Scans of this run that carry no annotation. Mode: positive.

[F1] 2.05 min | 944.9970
{933.1896/45 770.1992/34 727.7421/100 705.7431/45 656.1498/42 534.2977/27 125.0355/96 107.9687/61}

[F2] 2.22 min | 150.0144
{137.0898/12 136.1066/20 135.1278/16 135.1038/100 134.9405/5 134.0946/32 132.0021/19 129.0191/14 128.0169/18 120.0807/9 104.0069/13 88.0087/19}

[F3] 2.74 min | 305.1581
{305.1565/100 252.9282/12 250.9350/11 244.9166/13 223.1167/15 211.0458/10 208.8801/10 190.9569/11 162.0222/9 149.1292/9 134.0679/10 121.0662/13 115.0379/10 98.0620/11}

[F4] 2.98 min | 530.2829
{500.7628/22 500.2329/22 458.9043/28 445.3084/22 437.4063/23 432.4838/22 424.4385/21 394.6675/20 382.2182/23 361.9922/19 321.6941/23 187.1436/100 143.1152/19 101.0702/21}

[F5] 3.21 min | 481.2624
{481.2620/100 384.2211/17 376.8796/19 373.1605/17 352.3603/19 259.0742/19 256.9164/15 242.1857/21 218.0656/17 216.0951/15 214.9790/18 193.0917/17 156.0593/19 129.1029/17}

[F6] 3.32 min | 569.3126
{569.3134/100 435.9718/15 428.4500/16 319.2058/17 316.0774/14 314.9744/14 314.1414/14 282.0728/14 277.1046/17 264.1148/18 253.0647/16 230.1063/14 209.0558/17 129.1036/14}

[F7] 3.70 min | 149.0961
{145.0694/8 135.1321/11 135.1037/100 134.0961/72 133.0766/15 124.0184/17 121.0904/16 120.0800/30 118.9428/13 115.0536/15 108.0779/11 103.0540/16 97.9656/14 91.0506/32}

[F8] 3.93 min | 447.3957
{447.3930/100 430.4089/12 405.1826/10 314.9638/9 302.8478/12 290.0671/12 286.8931/17 239.2184/11 223.1884/13 222.1945/15 220.1693/9 210.1854/9 107.9670/12 96.0837/9}

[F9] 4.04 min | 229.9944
{223.1917/34 222.2001/5 219.0862/5 210.1843/14 209.1940/100 208.2055/20 202.0679/6 196.1690/7 186.9465/5 181.1525/6 138.1268/6 124.9976/6 119.1164/5 97.0791/5}

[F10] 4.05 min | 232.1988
{224.2016/16 223.2416/17 223.1928/39 211.0140/16 210.1864/37 209.1954/100 208.1987/28 196.1637/23 195.1759/19 194.1971/15 189.1817/17 168.1462/19 156.9156/21 118.1107/15}

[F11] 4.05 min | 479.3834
{479.3836/100 462.3835/23 461.3751/31 445.3880/12 443.3607/38 425.3613/10 397.3922/10 327.3567/9 295.2075/9 283.0293/10 259.0962/10 220.0004/10 212.0300/9 170.0587/10}

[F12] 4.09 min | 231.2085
{231.2091/100 229.1955/5 225.2133/7 224.2026/8 222.2047/10 209.1945/5 195.1742/5 192.9756/5 175.1381/5 170.9998/6 166.1549/8 165.1431/6 154.1434/7 109.1014/6}

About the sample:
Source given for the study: Scleractinia
Acquired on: maXis
Preparation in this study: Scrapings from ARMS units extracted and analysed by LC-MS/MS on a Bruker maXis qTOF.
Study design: Scrapings from autonomous reef monitoring structures (ARMS) deployed around Papua New Guinea along a known pH gradient were profiled by LC-MS. The study aims to relate the metabolomes of the reef communities to the pH gradient.
Sample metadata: method: maXis qTOF LC-MS; setting: coral reef with pH gradient, Papua New Guinea; material: ARMS unit scrapings
Project: Papua New Guinea pH gradient ARMS
